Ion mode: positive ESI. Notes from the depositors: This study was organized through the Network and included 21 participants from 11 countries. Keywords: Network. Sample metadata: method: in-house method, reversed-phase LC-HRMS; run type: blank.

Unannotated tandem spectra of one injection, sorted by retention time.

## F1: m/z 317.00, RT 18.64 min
mz, Int.
57.0695, 5
59.0302, 40
60.0309, 5
71.0840, 5
73.0469, 20
75.0259, 100
76.0244, 5
76.0262, 4
87.0626, 8
97.1025, 4
98.9838, 59
99.0620, 10
174.9903, 8
174.9957, 6

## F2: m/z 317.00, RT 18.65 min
mz, Int.
57.0687, 6
59.0310, 49
59.0341, 11
69.0689, 5
73.0460, 25
75.0259, 100
76.0253, 6
87.0617, 8
98.9838, 72
99.0620, 12
127.0933, 6
153.0689, 6
174.9930, 10
311.3148, 6

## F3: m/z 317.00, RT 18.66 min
mz, Int.
57.0695, 6
59.0310, 47
59.0349, 8
60.0301, 7
73.0460, 23
73.0495, 9
75.0259, 91
76.0253, 5
87.0617, 6
87.0636, 5
98.9838, 100
99.0620, 10
174.9903, 13
174.9930, 10

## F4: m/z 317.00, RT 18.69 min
mz, Int.
59.0302, 52
73.0468, 21
75.0258, 79
76.0288, 7
83.0863, 8
87.0626, 9
98.9827, 100
99.0609, 13
99.0640, 10
127.0910, 7
127.0944, 9
174.9916, 17
174.9943, 12
176.9897, 8

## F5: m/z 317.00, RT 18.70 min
mz, Int.
55.0540, 5
59.0310, 68
73.0451, 12
73.0468, 29
75.0267, 81
76.0244, 6
87.0607, 5
87.0626, 8
98.9848, 100
98.9888, 19
99.0609, 14
99.0640, 6
99.0660, 5
174.9929, 11

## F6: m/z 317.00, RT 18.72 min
mz, Int.
59.0310, 55
69.0689, 6
69.0706, 6
73.0468, 17
75.0258, 64
75.0276, 46
75.0320, 9
76.0252, 6
83.0844, 6
87.0616, 7
98.9838, 100
99.0619, 16
115.0571, 6
127.0933, 10

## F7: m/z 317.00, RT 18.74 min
mz, Int.
57.0695, 9
59.0302, 80
71.0849, 8
73.0460, 41
75.0250, 95
76.0253, 9
87.0617, 9
87.0636, 7
97.1005, 8
98.9838, 100
99.0620, 20
99.0641, 8
174.9890, 7
174.9931, 8

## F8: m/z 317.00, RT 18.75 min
mz, Int.
59.0310, 63
73.0469, 28
73.0486, 14
75.0259, 77
87.0617, 9
87.0636, 8
98.9818, 51
98.9838, 100
98.9889, 16
99.0610, 15
99.0630, 15
127.0934, 8
174.9917, 11
311.3131, 10

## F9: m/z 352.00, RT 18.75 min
mz, Int.
59.0310, 100
73.0460, 50
85.0464, 6
87.0617, 13
97.1005, 5
99.0620, 29
113.0770, 6
127.0934, 15
129.1087, 5
143.1236, 6
157.1407, 6
311.3113, 18
312.3149, 8
329.3241, 7

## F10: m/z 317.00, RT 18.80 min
mz, Int.
57.0696, 8
59.0303, 41
73.0461, 25
73.0478, 19
75.0259, 60
75.0303, 12
76.0254, 8
76.0289, 9
98.9839, 100
99.0611, 8
99.0631, 9
174.9905, 15
174.9932, 14
174.9972, 8

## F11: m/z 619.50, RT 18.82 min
mz, Int.
73.0461, 27
75.0250, 21
119.0336, 55
133.0493, 90
311.3115, 62
371.3138, 21
383.1494, 27
439.2034, 49
495.2693, 100
496.2713, 21
551.3258, 49
552.3326, 21
607.3829, 70
608.3994, 34

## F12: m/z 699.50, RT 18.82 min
mz, Int.
439.1991, 11
439.2076, 11
495.2625, 60
496.2690, 25
551.3306, 100
552.3373, 37
607.3904, 69
608.3969, 25
663.4515, 70
664.4481, 29
664.4586, 38
665.4585, 13
685.4302, 22

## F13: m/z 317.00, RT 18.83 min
mz, Int.
57.0696, 6
59.0310, 53
59.0342, 13
60.0309, 5
73.0469, 18
73.0495, 8
75.0259, 65
87.0627, 5
98.9839, 100
99.0621, 11
99.0641, 12
115.0572, 5
174.9905, 7
174.9932, 9

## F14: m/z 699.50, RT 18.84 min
mz, Int.
439.1992, 13
495.2648, 87
496.2668, 23
551.3235, 78
552.3254, 28
552.3350, 32
607.3805, 70
607.3906, 76
608.3944, 51
663.4543, 100
664.4561, 48
665.4560, 14
685.4437, 27
686.4379, 15

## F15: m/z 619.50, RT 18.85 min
mz, Int.
59.0310, 27
119.0347, 27
133.0493, 43
311.3115, 78
312.3188, 27
439.2034, 44
495.2626, 68
551.3235, 84
552.3206, 27
552.3374, 28
607.3906, 100
607.4056, 34
608.3868, 34
608.4019, 28

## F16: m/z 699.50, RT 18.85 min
mz, Int.
439.2013, 12
495.2626, 95
496.2645, 24
551.3282, 100
552.3278, 26
553.3380, 12
607.3805, 53
607.3956, 65
608.3868, 39
663.4595, 67
664.4587, 42
664.4719, 28
665.4665, 11
685.4330, 16

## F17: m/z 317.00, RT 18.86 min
mz, Int.
55.0541, 4
57.0696, 8
57.0711, 4
59.0310, 53
60.0309, 4
73.0469, 25
75.0259, 43
87.0618, 8
97.1016, 4
98.9839, 100
99.0631, 11
115.0562, 4
127.0935, 4
174.9919, 6

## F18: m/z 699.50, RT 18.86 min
mz, Int.
439.1992, 22
495.2671, 77
496.2691, 43
551.3306, 100
552.3374, 55
607.3906, 95
608.3944, 42
609.3990, 12
663.4517, 81
664.4561, 54
665.4612, 18
685.4304, 35
686.4406, 20

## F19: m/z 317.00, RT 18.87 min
mz, Int.
57.0696, 4
59.0310, 51
69.0699, 6
73.0469, 22
75.0251, 41
76.0254, 4
85.0474, 4
87.0637, 6
97.1016, 4
98.9839, 100
99.0621, 14
152.0621, 5
174.9905, 4
174.9932, 5

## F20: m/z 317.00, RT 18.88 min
mz, Int.
57.0711, 5
59.0310, 59
59.0350, 13
60.0301, 5
69.0699, 5
69.0716, 5
73.0452, 20
73.0469, 24
75.0259, 49
83.0855, 5
98.9829, 100
99.0621, 16
174.9892, 10
174.9932, 11

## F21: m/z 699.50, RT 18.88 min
mz, Int.
311.3133, 14
439.2056, 22
495.2648, 65
496.2691, 29
551.3306, 100
552.3303, 30
607.3931, 90
608.3994, 47
663.4569, 76
663.4885, 16
664.4534, 52
665.4560, 19
685.4304, 28
686.4485, 15

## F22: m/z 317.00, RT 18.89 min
mz, Int.
57.0696, 5
59.0310, 50
73.0469, 26
75.0251, 37
83.0855, 5
87.0618, 7
98.9839, 100
99.0601, 8
99.0621, 7
99.0651, 11
127.0946, 5
174.9892, 5
174.9932, 7
311.3133, 5

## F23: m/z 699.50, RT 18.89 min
mz, Int.
439.2034, 26
495.2671, 64
496.2668, 21
496.2759, 25
551.3306, 84
552.3398, 23
607.3931, 69
608.3893, 32
609.4066, 10
663.4517, 100
664.4561, 35
665.4612, 14
685.4384, 18
686.4326, 10

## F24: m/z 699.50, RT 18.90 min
mz, Int.
311.3151, 11
439.2013, 14
495.2626, 60
496.2668, 16
551.3306, 57
552.3254, 21
552.3422, 14
607.3855, 100
608.3969, 25
663.4490, 55
664.4561, 22
665.4612, 12
685.4357, 14
686.4299, 10

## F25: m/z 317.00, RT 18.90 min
mz, Int.
57.0696, 7
59.0310, 70
60.0301, 6
69.0707, 6
73.0469, 30
73.0487, 17
75.0259, 43
83.0846, 5
87.0618, 6
87.0646, 5
98.9839, 100
99.0611, 13
99.0631, 15
174.9919, 7

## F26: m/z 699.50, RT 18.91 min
mz, Int.
495.2648, 100
496.2645, 26
551.3306, 77
552.3278, 23
553.3380, 16
607.3881, 87
608.3868, 38
609.3940, 13
663.4543, 81
664.4534, 42
665.4639, 15
685.4304, 16
686.4352, 23

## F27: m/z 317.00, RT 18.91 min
mz, Int.
59.0279, 11
59.0310, 69
73.0461, 38
73.0478, 26
75.0251, 44
75.0268, 42
75.0286, 20
87.0618, 13
87.0646, 8
98.9839, 100
99.0631, 14
127.0923, 8
174.9905, 12
174.9946, 11

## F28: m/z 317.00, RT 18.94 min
mz, Int.
59.0302, 69
71.0849, 6
73.0469, 32
75.0259, 38
85.0465, 5
87.0627, 9
87.0646, 7
98.9839, 100
99.0620, 8
127.0934, 6
174.9891, 13
174.9931, 15
176.9898, 6
215.0247, 6

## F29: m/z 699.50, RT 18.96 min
mz, Int.
311.3131, 16
439.2032, 14
495.2668, 68
496.2688, 24
551.3255, 72
552.3323, 20
552.3419, 19
607.3876, 96
608.4016, 32
609.4012, 14
663.4539, 100
664.4609, 30
685.4432, 19
686.4294, 14

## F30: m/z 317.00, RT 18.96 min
mz, Int.
57.0695, 4
59.0302, 41
59.0349, 5
73.0469, 16
75.0268, 25
83.0864, 4
87.0627, 5
98.9838, 100
99.0620, 7
99.0661, 6
174.9891, 4
174.9931, 7
297.2644, 3
311.3131, 5

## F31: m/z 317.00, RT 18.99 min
mz, Int.
59.0310, 57
60.0309, 4
73.0469, 24
75.0259, 20
75.0277, 18
87.0617, 5
98.9838, 100
98.9859, 72
98.9889, 19
99.0610, 6
99.0630, 12
174.9904, 6
174.9944, 6
311.3131, 5

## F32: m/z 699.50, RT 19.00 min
mz, Int.
439.2032, 13
495.2645, 100
496.2642, 26
496.2801, 14
551.3303, 72
552.3275, 24
607.3927, 96
608.3940, 40
608.4141, 14
663.4539, 93
664.4583, 51
665.4582, 13
685.4299, 21
685.4513, 13

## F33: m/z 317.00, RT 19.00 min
mz, Int.
57.0695, 5
59.0302, 57
60.0301, 5
73.0469, 26
75.0250, 16
75.0268, 18
87.0627, 7
97.1005, 5
98.9838, 100
99.0630, 17
99.0651, 7
127.0934, 7
174.9931, 9
311.3113, 7

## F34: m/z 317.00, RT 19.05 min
mz, Int.
55.0533, 8
57.0688, 10
57.0703, 9
59.0310, 100
69.0690, 9
69.0707, 7
73.0460, 31
73.0504, 9
75.0250, 23
75.0277, 18
87.0617, 7
98.9838, 90
99.0620, 21
174.9917, 8

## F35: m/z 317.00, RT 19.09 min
mz, Int.
57.0703, 8
59.0310, 76
60.0317, 7
73.0460, 39
73.0478, 30
73.0504, 8
75.0250, 18
75.0268, 19
87.0636, 10
97.1005, 6
98.9849, 100
99.0620, 9
99.0641, 7
174.9917, 8

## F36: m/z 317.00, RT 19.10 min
mz, Int.
57.0695, 6
59.0302, 67
59.0341, 16
60.0301, 6
73.0460, 30
73.0478, 25
75.0268, 27
87.0627, 8
98.9838, 100
99.0620, 15
99.0641, 9
127.0946, 6
174.9904, 9
174.9931, 9

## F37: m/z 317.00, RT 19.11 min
mz, Int.
57.0695, 7
57.0711, 7
59.0310, 79
73.0469, 32
75.0259, 25
75.0285, 6
87.0627, 8
97.1005, 9
97.1025, 8
98.9838, 100
99.0590, 7
99.0610, 9
99.0630, 13
127.0922, 5

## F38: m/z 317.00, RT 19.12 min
mz, Int.
57.0703, 6
59.0310, 78
69.0707, 6
71.0849, 6
71.0866, 7
73.0469, 30
75.0250, 29
87.0627, 8
98.9838, 100
99.0620, 14
127.0934, 7
174.9931, 7
311.3095, 7
311.3167, 5

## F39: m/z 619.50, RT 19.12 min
mz, Int.
59.0326, 27
119.0347, 60
127.0968, 22
133.0504, 60
133.0539, 32
277.2182, 22
311.3059, 37
311.3149, 100
312.3150, 31
312.3186, 36
313.2931, 22
329.3222, 31
371.3116, 18
371.3175, 18

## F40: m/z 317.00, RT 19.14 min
mz, Int.
59.0310, 67
73.0469, 35
73.0495, 10
73.0512, 7
75.0259, 18
75.0285, 7
87.0617, 10
98.9838, 100
99.0610, 17
99.0630, 25
101.0780, 7
127.0934, 6
174.9904, 8
174.9944, 6

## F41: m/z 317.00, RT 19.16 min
mz, Int.
59.0310, 70
59.0349, 15
69.0698, 5
73.0434, 6
73.0478, 23
75.0259, 13
87.0617, 7
87.0636, 6
98.9838, 100
99.0610, 9
99.0630, 15
99.0661, 9
127.0946, 5
174.9917, 8

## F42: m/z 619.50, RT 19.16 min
mz, Int.
59.0294, 20
59.0310, 25
73.0460, 31
99.0651, 20
119.0347, 51
127.0946, 31
133.0469, 31
133.0492, 62
143.1260, 20
311.3077, 53
311.3113, 100
311.3275, 26
312.3131, 26
312.3168, 41

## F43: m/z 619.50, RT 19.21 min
mz, Int.
73.0469, 16
119.0335, 26
119.0368, 26
127.0934, 16
133.0504, 43
134.0504, 21
311.3094, 83
311.3130, 100
311.3184, 50
311.3274, 17
311.3292, 17
312.3148, 37
371.3213, 21
607.5660, 26

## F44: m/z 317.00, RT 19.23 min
mz, Int.
59.0302, 93
59.0318, 89
59.0349, 21
73.0469, 43
75.0250, 17
75.0276, 15
83.0836, 8
87.0626, 11
98.9838, 100
99.0620, 18
99.0640, 20
174.9917, 10
174.9944, 11
311.3112, 12

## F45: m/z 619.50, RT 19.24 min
mz, Int.
73.0469, 43
119.0335, 43
133.0492, 66
133.0527, 44
237.0784, 43
311.3094, 100
311.3130, 100
311.3256, 44
312.3148, 43
312.3185, 43
330.3210, 43
371.3154, 43
581.5687, 43
607.5635, 43

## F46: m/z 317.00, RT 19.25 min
mz, Int.
57.0695, 7
59.0310, 76
60.0293, 6
71.0848, 5
73.0469, 28
75.0250, 8
75.0268, 9
83.0845, 6
87.0617, 9
98.9838, 100
99.0620, 14
99.0671, 4
127.0934, 6
174.9903, 10

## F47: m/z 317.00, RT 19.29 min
mz, Int.
57.0687, 7
59.0310, 98
59.0341, 15
73.0469, 35
75.0259, 9
85.0455, 6
87.0607, 8
87.0626, 10
98.9838, 100
99.0620, 11
101.0780, 6
127.0922, 7
174.9903, 7
174.9930, 6

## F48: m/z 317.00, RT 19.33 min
mz, Int.
59.0310, 67
73.0469, 32
73.0504, 5
75.0268, 8
87.0626, 7
98.9838, 100
99.0620, 17
99.0681, 5
113.0780, 4
127.0945, 6
127.0968, 4
174.9904, 9
174.9931, 9
311.3148, 5

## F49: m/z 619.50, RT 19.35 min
mz, Int.
59.0302, 31
59.0326, 27
99.0620, 27
119.0324, 36
119.0346, 45
119.0368, 36
127.0922, 27
133.0504, 60
311.3130, 100
311.3220, 52
312.3149, 51
312.3185, 32
329.3240, 40
371.3213, 27

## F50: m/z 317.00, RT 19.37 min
mz, Int.
59.0309, 93
73.0467, 40
73.0502, 9
75.0257, 11
87.0606, 8
87.0625, 13
87.0653, 10
98.9846, 100
98.9877, 37
99.0608, 21
99.0628, 17
99.0659, 11
127.0943, 9
174.9914, 9

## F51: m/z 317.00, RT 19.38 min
mz, Int.
59.0309, 81
73.0467, 35
75.0257, 13
98.9836, 100
98.9877, 47
98.9897, 13
99.0608, 29
99.0638, 10
113.0778, 15
127.0920, 12
174.9927, 13
311.3088, 12
311.3142, 12
312.3197, 7

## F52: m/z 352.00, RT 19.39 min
mz, Int.
57.0694, 8
59.0309, 100
60.0308, 9
73.0459, 85
83.0853, 9
85.0462, 9
87.0625, 23
97.1003, 12
99.0618, 43
101.0778, 9
113.0778, 10
127.0931, 19
311.3106, 15
312.3161, 8

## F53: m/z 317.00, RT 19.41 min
mz, Int.
55.0532, 7
57.0702, 8
59.0309, 90
60.0308, 5
73.0467, 46
75.0248, 8
75.0275, 8
87.0625, 15
98.9826, 100
99.0618, 16
99.0659, 7
174.9887, 10
174.9914, 9
311.3088, 7

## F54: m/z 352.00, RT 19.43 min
mz, Int.
57.0694, 11
59.0309, 100
60.0307, 10
69.0696, 10
73.0458, 88
83.0843, 10
83.0862, 10
85.0462, 10
87.0615, 26
97.1003, 12
99.0618, 60
113.0778, 11
127.0931, 21
311.3105, 17

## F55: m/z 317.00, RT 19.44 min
mz, Int.
59.0309, 100
59.0340, 19
60.0300, 10
73.0467, 43
73.0485, 18
75.0266, 8
87.0625, 10
98.9836, 60
98.9887, 10
99.0608, 11
99.0628, 12
99.0658, 8
311.3105, 10
311.3177, 7

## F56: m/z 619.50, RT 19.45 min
mz, Int.
59.0301, 38
73.0467, 37
73.0485, 28
87.0615, 32
99.0608, 42
99.0628, 38
119.0299, 28
119.0332, 47
133.0489, 84
277.2158, 32
311.3123, 100
311.3159, 86
311.3214, 43
312.3160, 42

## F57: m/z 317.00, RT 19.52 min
mz, Int.
59.0310, 100
59.0349, 15
73.0477, 42
83.0864, 7
87.0617, 15
87.0636, 12
97.1005, 7
98.9838, 43
98.9859, 36
99.0620, 17
99.0661, 7
113.0780, 7
127.0934, 9
311.3130, 7

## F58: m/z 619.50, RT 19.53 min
mz, Int.
59.0302, 18
73.0460, 23
87.0646, 18
99.0630, 23
119.0335, 27
127.0934, 18
133.0492, 46
311.3040, 19
311.3112, 100
311.3166, 86
311.3220, 29
311.3256, 29
312.3149, 27
371.3174, 36

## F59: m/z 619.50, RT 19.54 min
mz, Int.
119.0313, 21
119.0346, 47
133.0492, 48
133.0516, 45
237.0800, 17
311.3058, 52
311.3112, 100
311.3220, 16
311.3310, 15
312.3149, 27
312.3239, 18
329.3185, 15
371.3134, 17
371.3174, 17

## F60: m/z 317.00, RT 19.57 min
mz, Int.
57.0687, 6
57.0711, 8
59.0310, 92
60.0301, 7
69.0698, 8
73.0460, 43
75.0259, 7
87.0617, 11
98.9828, 100
99.0630, 11
99.0651, 15
127.0957, 6
174.9917, 11
311.3166, 6
